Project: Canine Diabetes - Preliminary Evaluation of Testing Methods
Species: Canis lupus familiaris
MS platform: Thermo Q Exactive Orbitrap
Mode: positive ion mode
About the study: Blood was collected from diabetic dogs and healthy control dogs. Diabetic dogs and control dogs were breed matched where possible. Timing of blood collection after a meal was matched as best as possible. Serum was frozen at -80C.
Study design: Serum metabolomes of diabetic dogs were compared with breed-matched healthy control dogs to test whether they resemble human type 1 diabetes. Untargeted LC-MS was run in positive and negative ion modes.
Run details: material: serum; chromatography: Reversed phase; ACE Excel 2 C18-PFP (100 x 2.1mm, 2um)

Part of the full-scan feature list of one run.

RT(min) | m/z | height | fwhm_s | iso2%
0.66 | 697.848 | 4.1e5 | 1 | -
0.66 | 765.836 | 3.5e5 | 1 | -
0.66 | 964.783 | 3.1e5 | 1 | -
0.66 | 139.036 | 3.1e5 | 5 | -
0.66 | 490.868 | 9.6e5 | 1 | -
0.66 | 558.856 | 7.4e5 | 1 | -
0.66 | 684.801 | 5.9e5 | 1 | -
0.66 | 694.831 | 4.5e5 | 1 | -
0.66 | 762.818 | 3.5e5 | 1 | -
0.66 | 132.987 | 2.3e5 | 5 | -
0.66 | 504.845 | 2.2e5 | 1 | -
0.66 | 110.021 | 2.1e5 | 4 | -
0.66 | 123.041 | 2.0e5 | 5 | -
0.66 | 165.052 | 2.0e5 | 5 | -
0.67 | 682.805 | 1.1e6 | 1 | -
0.67 | 548.827 | 1.1e6 | 1 | -
0.67 | 604.788 | 8.7e5 | 1 | -
0.67 | 616.814 | 8.5e5 | 1 | -
0.67 | 674.772 | 8.4e5 | 1 | -
0.67 | 368.870 | 7.4e5 | 1 | -
0.67 | 672.776 | 6.2e5 | 1 | -
0.67 | 436.858 | 4.1e5 | 1 | -
0.67 | 153.052 | 3.3e5 | 5 | -
0.67 | 370.868 | 3.0e5 | 1 | -
0.67 | 800.719 | 3.0e5 | 1 | -
0.67 | 482.837 | 2.7e5 | 1 | -
0.67 | 494.816 | 2.3e5 | 1 | -
0.67 | 169.094 | 1.2e6 | 2 | -
0.67 | 536.801 | 1.0e6 | 1 | -
0.67 | 538.798 | 1.0e6 | 1 | -
0.67 | 606.785 | 8.9e5 | 1 | -
0.67 | 664.744 | 5.8e5 | 1 | -
0.67 | 346.862 | 5.7e5 | 2 | -
0.67 | 177.060 | 5.3e5 | 1 | -
0.67 | 300.883 | 5.2e5 | 2 | -
0.67 | 203.222 | 5.1e5 | 5 | -
0.67 | 732.731 | 4.8e5 | 1 | -
0.67 | 259.064 | 4.2e5 | 1 | -
0.67 | 414.849 | 4.0e5 | 1 | -
0.67 | 155.079 | 3.9e5 | 1 | -
0.67 | 662.748 | 3.6e5 | 1 | -
0.67 | 426.829 | 3.5e5 | 2 | -
0.67 | 540.796 | 3.3e5 | 1 | -
0.67 | 327.051 | 3.2e5 | 4 | -
0.67 | 790.689 | 2.7e5 | 1 | -
0.67 | 302.880 | 2.5e5 | 2 | -
0.67 | 720.706 | 2.5e5 | 1 | -
0.67 | 428.826 | 2.5e5 | 2 | -
0.67 | 724.699 | 2.4e5 | 1 | -
0.67 | 608.783 | 2.4e5 | 1 | -
0.67 | 792.686 | 2.2e5 | 1 | -
0.67 | 220.923 | 1.7e5 | 2 | -
0.67 | 528.769 | 1.2e6 | 2 | -
0.67 | 526.772 | 8.4e5 | 2 | -
0.67 | 596.756 | 8.0e5 | 2 | 46
0.67 | 278.874 | 7.2e5 | 2 | -
0.67 | 594.759 | 6.5e5 | 2 | -
0.67 | 654.715 | 5.9e5 | 2 | 58
0.67 | 530.767 | 5.3e5 | 2 | -
0.67 | 472.808 | 5.3e5 | 2 | -
0.67 | 712.675 | 4.1e5 | 2 | -
0.67 | 722.703 | 3.4e5 | 2 | -
0.67 | 652.718 | 3.1e5 | 2 | -
0.67 | 780.662 | 3.0e5 | 2 | -
0.67 | 714.671 | 3.0e5 | 2 | -
0.67 | 782.658 | 2.2e5 | 2 | -
0.67 | 778.663 | 2.1e5 | 1 | -
0.67 | 848.648 | 1.9e5 | 1 | -
0.67 | 129.138 | 1.8e5 | 1 | -
0.67 | 840.618 | 1.8e5 | 1 | -
0.68 | 404.820 | 8.9e5 | 2 | -
0.68 | 588.725 | 5.7e5 | 2 | -
0.68 | 644.686 | 5.3e5 | 2 | -
0.68 | 584.730 | 4.8e5 | 2 | -
0.68 | 209.090 | 4.0e5 | 3 | -
0.68 | 770.634 | 2.6e5 | 2 | -
0.68 | 710.677 | 2.1e5 | 2 | -
0.68 | 578.696 | 6.2e5 | 2 | -
0.68 | 386.760 | 4.8e5 | 2 | -
0.68 | 646.683 | 3.9e5 | 2 | -
0.68 | 702.646 | 3.4e5 | 2 | -
0.68 | 454.747 | 3.4e5 | 2 | -
0.68 | 580.692 | 2.9e5 | 2 | -
0.68 | 694.613 | 2.8e5 | 2 | -
0.68 | 570.664 | 2.7e5 | 2 | -
0.68 | 772.629 | 2.2e5 | 2 | -
0.68 | 464.776 | 2.0e5 | 2 | -
0.68 | 760.605 | 2.0e5 | 2 | -
0.68 | 384.763 | 1.2e6 | 2 | -
0.68 | 380.769 | 1.2e6 | 2 | -
0.68 | 452.750 | 1.2e6 | 2 | -
0.68 | 442.721 | 7.7e5 | 2 | -
0.68 | 520.738 | 7.1e5 | 2 | -
0.68 | 510.709 | 7.0e5 | 2 | -
0.68 | 438.727 | 5.3e5 | 2 | -
0.68 | 500.680 | 5.1e5 | 2 | -
0.68 | 498.683 | 4.5e5 | 2 | -
0.68 | 444.718 | 3.5e5 | 2 | -
0.68 | 270.843 | 2.7e5 | 2 | -
0.68 | 564.673 | 2.5e5 | 2 | -
0.68 | 624.628 | 2.3e5 | 2 | -
0.68 | 522.734 | 2.3e5 | 2 | -
0.68 | 692.617 | 2.2e5 | 1 | -
0.68 | 638.650 | 1.9e5 | 1 | -
0.68 | 696.610 | 1.9e5 | 1 | -
0.68 | 590.721 | 1.7e5 | 2 | -
0.69 | 280.826 | 1.2e6 | 2 | -
0.69 | 336.833 | 1.2e6 | 2 | -
0.69 | 448.756 | 1.2e6 | 2 | -
0.69 | 518.741 | 1.1e6 | 2 | -
0.69 | 440.724 | 9.6e5 | 2 | -
0.69 | 508.712 | 9.0e5 | 2 | -
0.69 | 586.728 | 8.3e5 | 2 | -
0.69 | 576.699 | 8.0e5 | 2 | -
0.69 | 416.800 | 5.7e5 | 2 | -
0.69 | 566.670 | 5.5e5 | 2 | -
0.69 | 122.924 | 5.5e5 | 2 | -
0.69 | 568.667 | 5.3e5 | 2 | -
0.69 | 506.715 | 4.7e5 | 2 | -
0.69 | 226.862 | 4.7e5 | 4 | -
0.69 | 466.727 | 4.6e5 | 2 | -
0.69 | 634.657 | 4.5e5 | 2 | -
0.69 | 636.654 | 4.2e5 | 2 | -
0.69 | 704.642 | 4.0e5 | 2 | -
0.69 | 574.702 | 3.9e5 | 2 | -
0.69 | 328.801 | 3.7e5 | 2 | -
0.69 | 396.788 | 3.6e5 | 2 | -
0.69 | 512.705 | 3.2e5 | 2 | -
0.69 | 456.698 | 3.0e5 | 2 | -
0.69 | 396.743 | 2.8e5 | 2 | -
0.69 | 626.626 | 2.6e5 | 2 | -
0.69 | 762.601 | 2.5e5 | 1 | -
0.69 | 524.685 | 2.5e5 | 2 | -
0.69 | 642.690 | 2.4e5 | 2 | -
0.69 | 496.685 | 2.3e5 | 2 | -
0.69 | 526.684 | 2.2e5 | 2 | -
0.69 | 632.660 | 1.7e5 | 2 | -
0.69 | 594.670 | 1.7e5 | 1 | -
0.69 | 282.823 | 1.3e6 | 2 | -
0.69 | 290.854 | 1.1e6 | 2 | -
0.69 | 350.810 | 9.4e5 | 2 | -
0.69 | 348.813 | 8.7e5 | 2 | -
0.69 | 292.851 | 8.1e5 | 2 | -
0.69 | 340.781 | 7.8e5 | 2 | -
0.69 | 516.743 | 7.7e5 | 2 | -
0.69 | 114.893 | 7.5e5 | 2 | -
0.69 | 408.768 | 7.4e5 | 2 | -
0.69 | 358.842 | 7.3e5 | 2 | -
0.69 | 406.771 | 6.3e5 | 2 | -
0.69 | 268.027 | 6.1e5 | 1 | -
0.69 | 338.784 | 6.1e5 | 2 | -
0.69 | 418.797 | 5.2e5 | 2 | -
0.69 | 360.838 | 5.2e5 | 2 | -
0.69 | 164.909 | 5.0e5 | 2 | -
0.69 | 336.014 | 4.4e5 | 1 | -
0.69 | 476.756 | 3.7e5 | 2 | -
0.69 | 218.042 | 3.3e5 | 1 | -
0.69 | 468.725 | 3.1e5 | 2 | -
0.69 | 248.870 | 2.9e5 | 1 | -
0.69 | 205.092 | 2.9e5 | 1 | -
0.69 | 534.714 | 2.8e5 | 2 | -
0.69 | 474.759 | 2.8e5 | 2 | -
0.69 | 100.917 | 2.5e5 | 2 | -
0.69 | 79.990 | 2.5e5 | 3 | -
0.69 | 238.841 | 2.4e5 | 1 | -
0.69 | 536.712 | 2.2e5 | 2 | -
0.69 | 464.730 | 2.2e5 | 2 | -
0.69 | 752.571 | 2.2e5 | 2 | -
0.69 | 544.743 | 2.1e5 | 2 | -
0.69 | 486.785 | 2.1e5 | 2 | -
0.69 | 484.788 | 2.0e5 | 2 | -
0.69 | 240.838 | 2.0e5 | 1 | -
0.69 | 830.588 | 1.9e5 | 2 | -
0.69 | 602.702 | 1.9e5 | 2 | -
0.69 | 166.906 | 1.9e5 | 2 | -
0.69 | 135.977 | 1.8e5 | 1 | -
0.69 | 294.849 | 1.7e5 | 2 | -
0.69 | 592.672 | 1.7e5 | 1 | -
0.69 | 532.717 | 1.7e5 | 1 | -
0.69 | 355.057 | 9.4e5 | 1 | -
0.69 | 179.090 | 8.0e5 | 1 | -
0.69 | 202.068 | 5.5e5 | 1 | -
0.69 | 398.740 | 4.7e5 | 2 | -
0.69 | 305.960 | 3.7e5 | 1 | -
0.69 | 255.977 | 3.7e5 | 1 | -
0.69 | 183.110 | 3.0e5 | 2 | -
0.69 | 180.074 | 2.9e5 | 1 | -
0.69 | 138.052 | 2.2e5 | 2 | -
0.69 | 192.998 | 1.9e5 | 2 | -
0.69 | 250.867 | 1.8e5 | 1 | -
0.70 | 185.959 | 1.0e6 | 2 | -
0.70 | 186.073 | 6.2e5 | 1 | -
0.70 | 237.972 | 5.9e5 | 2 | -
0.70 | 211.141 | 4.8e5 | 1 | -
0.70 | 502.677 | 2.9e5 | 2 | -
0.70 | 150.013 | 1.1e6 | 2 | -
0.70 | 214.836 | 9.0e5 | 2 | -
0.70 | 154.880 | 7.8e5 | 2 | -
0.70 | 156.877 | 5.8e5 | 2 | -
0.70 | 271.039 | 4.4e5 | 1 | -
0.70 | 328.755 | 4.4e5 | 1 | -
0.70 | 558.638 | 4.0e5 | 2 | -
0.70 | 556.641 | 3.3e5 | 2 | -
0.70 | 216.833 | 3.1e5 | 1 | -
0.70 | 616.597 | 2.7e5 | 1 | -
0.70 | 295.931 | 2.4e5 | 2 | -
0.70 | 560.635 | 2.4e5 | 2 | -
0.70 | 490.651 | 1.2e6 | 1 | -
0.70 | 270.797 | 1.1e6 | 2 | -
0.70 | 212.839 | 1.0e6 | 2 | -
0.70 | 128.032 | 1.0e6 | 1 | -
0.70 | 434.690 | 1.0e6 | 1 | -
0.70 | 177.024 | 9.5e5 | 2 | -
0.70 | 376.731 | 9.5e5 | 1 | -
0.70 | 260.814 | 9.3e5 | 1 | -
0.70 | 343.860 | 9.2e5 | 1 | -
0.70 | 488.654 | 9.1e5 | 1 | -
0.70 | 274.791 | 8.5e5 | 1 | -
0.70 | 388.711 | 7.5e5 | 1 | -
0.70 | 428.698 | 7.4e5 | 1 | -
0.70 | 116.070 | 7.1e5 | 2 | -
0.70 | 330.752 | 6.6e5 | 1 | -
0.70 | 157.073 | 6.6e5 | 1 | -
0.70 | 318.772 | 6.5e5 | 1 | -
0.70 | 492.648 | 6.5e5 | 1 | -
0.70 | 76.039 | 6.3e5 | 1 | -
0.70 | 403.816 | 5.8e5 | 1 | -
0.70 | 461.775 | 5.2e5 | 1 | -
0.70 | 332.749 | 5.2e5 | 1 | -
0.70 | 446.670 | 5.2e5 | 1 | -
0.70 | 390.707 | 5.1e5 | 1 | -
0.70 | 401.819 | 4.7e5 | 1 | -
0.70 | 448.667 | 4.6e5 | 1 | -
0.70 | 386.714 | 3.6e5 | 1 | -
0.70 | 171.016 | 3.4e5 | 1 | -
0.70 | 347.854 | 3.4e5 | 1 | -
0.70 | 257.998 | 3.1e5 | 1 | -
0.70 | 519.733 | 3.1e5 | 1 | -
0.70 | 436.687 | 3.1e5 | 1 | -
0.70 | 112.087 | 3.1e5 | 1 | -
0.70 | 158.092 | 2.9e5 | 1 | -
0.70 | 521.730 | 2.7e5 | 1 | -
0.70 | 405.813 | 2.6e5 | 1 | -
0.70 | 207.971 | 2.6e5 | 1 | -
0.70 | 301.875 | 2.4e5 | 1 | -
0.70 | 112.037 | 2.3e5 | 1 | -
0.70 | 289.896 | 2.1e5 | 1 | -
0.70 | 276.788 | 2.0e5 | 2 | -
0.71 | 224.112 | 1.3e6 | 3 | -
0.71 | 287.899 | 1.1e6 | 1 | -
0.71 | 176.115 | 1.0e6 | 2 | -
0.71 | 345.857 | 8.8e5 | 1 | -
0.71 | 229.940 | 7.8e5 | 1 | -
0.71 | 494.842 | 6.7e5 | 1 | -
0.71 | 184.073 | 6.4e5 | 2 | -
0.71 | 162.160 | 5.9e5 | 2 | -
0.71 | 492.845 | 5.4e5 | 1 | -
0.71 | 380.921 | 4.2e5 | 1 | -
0.71 | 496.839 | 4.1e5 | 1 | -
0.71 | 70.065 | 4.1e5 | 1 | -
0.71 | 243.917 | 3.0e5 | 1 | -
0.71 | 172.057 | 2.5e5 | 2 | -
0.71 | 334.942 | 2.3e5 | 1 | -
0.71 | 109.076 | 2.1e5 | 1 | -
0.71 | 422.874 | 2.1e5 | 1 | -
0.71 | 124.897 | 2.0e5 | 1 | -
0.71 | 303.873 | 1.9e5 | 1 | -
0.71 | 255.059 | 1.9e5 | 1 | -
0.71 | 309.165 | 1.7e5 | 1 | -
0.71 | 378.924 | 1.3e6 | 1 | -
0.71 | 376.927 | 1.2e6 | 1 | -
0.71 | 225.034 | 8.3e5 | 2 | -
0.71 | 306.956 | 7.5e5 | 1 | -
0.71 | 308.953 | 5.2e5 | 1 | -
0.71 | 250.996 | 4.7e5 | 1 | -
0.71 | 221.988 | 4.6e5 | 1 | -
0.71 | 364.915 | 4.3e5 | 1 | -
0.71 | 322.963 | 3.8e5 | 1 | -
0.71 | 163.978 | 3.6e5 | 2 | -
0.71 | 366.912 | 3.2e5 | 1 | -
0.71 | 410.003 | 3.1e5 | 1 | -
0.71 | 259.028 | 2.7e5 | 1 | -
0.71 | 374.941 | 2.3e5 | 1 | -
0.71 | 328.998 | 2.2e5 | 1 | -
0.71 | 424.871 | 1.9e5 | 1 | -
0.71 | 338.035 | 7.7e5 | 1 | -
0.71 | 408.007 | 7.6e5 | 1 | -
0.71 | 207.013 | 7.1e5 | 2 | -
0.71 | 150.076 | 6.3e5 | 2 | -
0.71 | 208.048 | 5.9e5 | 1 | -
0.71 | 316.983 | 5.8e5 | 1 | -
0.71 | 429.062 | 3.7e5 | 1 | -
0.71 | 395.995 | 2.8e5 | 1 | -
0.71 | 294.999 | 2.3e5 | 1 | -
0.72 | 316.054 | 8.1e5 | 1 | -
0.72 | 109.028 | 6.5e5 | 1 | -
0.72 | 244.078 | 3.6e5 | 4 | -
0.72 | 359.090 | 3.2e5 | 1 | -
0.72 | 371.102 | 3.1e5 | 1 | -
0.72 | 214.056 | 1.7e5 | 1 | -
0.72 | 215.069 | 5.3e5 | 2 | -
0.72 | 115.075 | 5.2e5 | 12 | -
0.72 | 251.035 | 3.4e5 | 1 | -
0.72 | 337.108 | 3.2e5 | 1 | -
0.72 | 271.077 | 3.2e5 | 1 | -
0.72 | 245.080 | 2.5e5 | 1 | -
0.72 | 328.066 | 2.1e5 | 1 | -
0.72 | 225.120 | 2.0e5 | 1 | -
0.72 | 129.066 | 1.7e5 | 3 | -
0.72 | 205.128 | 1.7e5 | 2 | -
0.72 | 101.071 | 8.5e5 | 3 | -
0.72 | 265.069 | 6.8e5 | 2 | -
0.72 | 205.067 | 5.4e5 | 2 | -
0.72 | 134.045 | 3.0e5 | 2 | -
0.72 | 81.033 | 1.8e5 | 1 | -
0.73 | 171.089 | 7.2e5 | 2 | -
0.73 | 349.121 | 4.8e5 | 2 | -
0.73 | 342.138 | 4.7e5 | 2 | -
0.73 | 89.034 | 3.3e5 | 1 | -
0.73 | 167.021 | 3.1e5 | 2 | -
0.73 | 206.124 | 2.9e5 | 1 | -
0.73 | 114.562 | 2.6e5 | 2 | -
0.73 | 168.065 | 2.4e5 | 2 | -
0.73 | 288.074 | 2.3e5 | 1 | -
0.73 | 171.137 | 1.7e5 | 5 | -
0.73 | 290.074 | 3.1e5 | 2 | -
0.73 | 96.068 | 2.3e5 | 2 | -
0.73 | 247.059 | 2.0e5 | 2 | -
0.73 | 106.086 | 1.7e5 | 1 | -
0.73 | 117.055 | 9.7e5 | 5 | -
0.73 | 109.028 | 8.3e5 | 2 | -
0.73 | 88.039 | 2.6e5 | 2 | -
0.73 | 210.087 | 2.0e5 | 1 | -
0.73 | 289.091 | 1.8e5 | 1 | -
0.73 | 154.047 | 7.3e5 | 2 | -
0.73 | 204.086 | 5.0e5 | 2 | -
0.73 | 263.072 | 4.1e5 | 2 | -
0.73 | 176.091 | 1.9e5 | 2 | -
0.74 | 357.106 | 3.4e5 | 1 | -
0.74 | 199.100 | 3.3e5 | 4 | -
0.74 | 125.060 | 1.8e5 | 4 | -
0.74 | 407.074 | 1.7e5 | 2 | -
0.74 | 390.104 | 7.2e5 | 2 | -
0.74 | 229.049 | 2.6e5 | 1 | -
0.74 | 186.054 | 2.2e5 | 2 | -
0.74 | 296.065 | 1.1e6 | 2 | 7
0.74 | 202.972 | 2.6e5 | 1 | -
0.74 | 173.128 | 2.0e5 | 2 | -
0.75 | 468.140 | 9.7e5 | 1 | -
0.75 | 177.123 | 8.4e5 | 1 | -
0.75 | 205.154 | 4.4e5 | 2 | -
0.75 | 263.085 | 2.9e5 | 2 | -
0.75 | 467.145 | 2.0e5 | 1 | -
0.75 | 212.102 | 1.8e5 | 2 | -
0.75 | 245.073 | 1.2e6 | 2 | -
0.75 | 446.158 | 2.3e5 | 1 | -
0.75 | 218.150 | 1.8e5 | 2 | -
0.75 | 117.102 | 1.8e5 | 2 | -
0.75 | 252.107 | 1.7e5 | 1 | -
0.75 | 122.069 | 1.2e6 | 2 | -
0.75 | 263.111 | 6.8e5 | 2 | -
0.75 | 265.022 | 3.0e5 | 4 | -
0.75 | 334.103 | 2.3e5 | 1 | -
0.76 | 83.022 | 7.5e5 | 4 | -
0.76 | 102.066 | 2.8e5 | 3 | -
0.76 | 154.134 | 1.7e5 | 1 | -
0.76 | 220.105 | 3.0e5 | 2 | -
0.76 | 353.080 | 8.7e5 | 1 | 11
0.76 | 170.042 | 8.7e5 | 2 | -
0.76 | 144.992 | 2.7e5 | 4 | -
0.77 | 363.130 | 5.9e5 | 2 | -
0.77 | 331.097 | 4.1e5 | 2 | -
0.77 | 373.180 | 6.7e5 | 1 | -
0.77 | 358.207 | 3.8e5 | 1 | -
0.77 | 173.055 | 3.7e5 | 2 | -
0.77 | 156.042 | 1.1e6 | 1 | -
0.77 | 315.163 | 9.6e5 | 1 | -
0.77 | 305.113 | 9.4e5 | 1 | -
0.77 | 210.016 | 8.5e5 | 2 | -
0.77 | 164.128 | 5.8e5 | 1 | -
0.78 | 149.026 | 1.1e6 | 3 | 6
0.78 | 164.092 | 9.0e5 | 3 | -
0.78 | 220.066 | 8.3e5 | 2 | -
0.78 | 351.197 | 4.4e5 | 2 | -
0.78 | 201.983 | 4.4e5 | 3 | -
0.78 | 74.023 | 3.9e5 | 2 | -
0.78 | 341.148 | 2.7e5 | 2 | -
0.78 | 309.128 | 2.6e5 | 3 | -
0.78 | 91.039 | 2.5e5 | 2 | -
0.78 | 180.043 | 2.3e5 | 2 | -
0.78 | 217.129 | 2.3e5 | 1 | -
0.78 | 75.026 | 1.9e5 | 2 | -
0.78 | 385.111 | 1.7e5 | 2 | -
0.78 | 119.034 | 1.2e6 | 2 | -
0.78 | 75.044 | 9.5e5 | 2 | -
0.78 | 113.071 | 6.9e5 | 2 | -
0.78 | 177.099 | 5.3e5 | 2 | -
0.78 | 70.065 | 3.1e5 | 3 | -
0.78 | 141.091 | 2.5e5 | 106 | -
0.78 | 281.206 | 2.3e5 | 1 | -
